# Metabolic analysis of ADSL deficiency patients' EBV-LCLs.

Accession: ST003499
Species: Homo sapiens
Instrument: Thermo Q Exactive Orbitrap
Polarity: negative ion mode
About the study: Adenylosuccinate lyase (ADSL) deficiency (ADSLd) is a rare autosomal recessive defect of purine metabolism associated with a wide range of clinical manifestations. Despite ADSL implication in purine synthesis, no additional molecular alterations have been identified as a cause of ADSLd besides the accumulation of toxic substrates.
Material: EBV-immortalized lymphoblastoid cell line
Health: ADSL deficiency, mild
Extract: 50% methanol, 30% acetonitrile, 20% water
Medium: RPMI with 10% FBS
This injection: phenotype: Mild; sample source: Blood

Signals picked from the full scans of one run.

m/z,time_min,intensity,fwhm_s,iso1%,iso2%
381.204,10.48,4.5e4,11,-,-
232.925,10.50,5.4e5,11,-,-
173.957,10.50,4.1e5,13,14,-
664.119,10.50,2.8e5,10,26,-
74.025,10.50,2.4e5,8,-,-
184.968,10.50,2.1e5,19,-,-
78.919,10.50,2.1e5,18,-,-
235.954,10.50,1.9e5,14,-,-
252.884,10.50,1.3e5,11,-,-
142.917,10.50,1.2e5,16,-,-
294.904,10.50,1.1e5,9,-,-
222.915,10.50,8.2e4,11,-,-
290.988,10.50,7.4e4,15,-,-
310.903,10.50,6.5e4,9,-,-
400.868,10.50,5.8e4,5,-,-
181.072,10.50,5.7e4,10,-,-
223.109,10.50,4.8e4,6,-,-
281.140,10.50,4.4e4,13,-,-
122.968,10.53,1.2e5,16,-,-
254.882,10.53,1.2e5,11,-,-
233.924,10.53,8.3e4,10,-,-
94.977,10.53,7.4e4,14,-,-
140.978,10.53,6.9e4,15,-,-
283.079,10.53,6.0e4,10,-,-
155.947,10.53,5.5e4,11,-,-
269.140,10.53,5.0e4,40,-,-
203.093,10.53,4.7e4,8,-,-
118.005,10.53,4.5e4,14,-,-
112.999,10.53,4.4e4,16,-,-
115.040,10.55,5.4e5,140,-,-
372.023,10.55,1.4e5,9,-,-
199.007,10.55,1.2e5,39,-,-
411.090,10.55,9.2e4,9,-,-
321.131,10.55,8.6e4,9,-,-
456.006,10.55,7.6e4,6,-,-
259.082,10.55,6.9e4,28,-,-
255.088,10.55,6.0e4,15,-,-
94.985,10.55,5.2e4,9,-,-
197.093,10.55,4.5e4,14,-,-
350.041,10.57,3.5e5,10,-,-
368.038,10.57,2.2e5,11,-,-
278.001,10.57,1.9e5,6,-,-
126.905,10.57,1.5e5,19,-,-
244.119,10.57,9.7e4,13,-,-
159.103,10.57,6.6e4,21,-,-
167.071,10.57,6.3e4,19,-,-
247.083,10.57,5.7e4,49,-,-
219.209,10.57,5.6e4,36,-,-
297.135,10.57,5.3e4,15,-,-
211.061,10.57,5.2e4,18,-,-
74.994,10.57,4.9e4,11,-,-
99.045,10.59,2.6e5,23,-,-
215.056,10.59,2.2e5,52,-,-
196.867,10.59,1.5e5,24,-,-
189.077,10.59,1.5e5,18,-,-
174.077,10.59,1.0e5,14,-,-
114.936,10.59,9.6e4,5,-,-
116.935,10.59,6.9e4,21,-,-
322.072,10.59,6.8e4,10,-,-
200.056,10.59,6.3e4,23,-,-
313.130,10.59,5.6e4,9,-,-
306.012,10.59,5.5e4,8,-,-
235.082,10.59,4.7e4,18,-,-
105.936,10.61,6.3e5,104,-,-
96.009,10.61,4.9e5,116,-,-
187.061,10.61,1.9e5,165,-,-
306.106,10.61,1.8e5,10,-,-
194.869,10.61,1.6e5,78,-,-
306.043,10.61,1.2e5,8,-,-
293.082,10.61,8.1e4,9,-,-
220.083,10.61,7.7e4,25,-,-
72.009,10.61,7.3e4,28,-,-
171.077,10.61,7.1e4,19,-,-
368.990,10.61,6.9e4,5,-,-
122.994,10.61,6.7e4,16,-,-
139.007,10.61,6.1e4,15,-,-
635.143,10.63,4.7e5,9,20,-
78.959,10.63,1.9e5,6,-,-
367.990,10.63,1.6e5,10,-,-
321.088,10.63,1.6e5,17,-,-
366.991,10.63,1.5e5,11,-,-
262.087,10.63,1.3e5,12,-,-
288.066,10.63,1.2e5,7,-,-
329.124,10.63,1.2e5,19,-,-
344.024,10.63,1.1e5,10,-,-
153.533,10.63,9.7e4,12,-,-
653.141,10.63,9.5e4,8,-,-
153.067,10.63,6.6e4,15,-,-
613.161,10.65,5.9e5,9,26,-
257.078,10.65,2.9e5,7,-,-
76.521,10.65,2.3e5,11,-,-
519.076,10.65,1.9e5,10,-,-
657.126,10.65,1.9e5,10,-,-
679.107,10.65,1.8e5,9,-,-
304.061,10.65,1.6e5,12,-,-
71.014,10.65,1.2e5,9,-,-
228.099,10.65,1.1e5,9,-,-
369.988,10.65,9.6e4,9,-,-
406.002,10.65,9.5e4,5,-,-
254.079,10.65,9.2e4,6,-,-
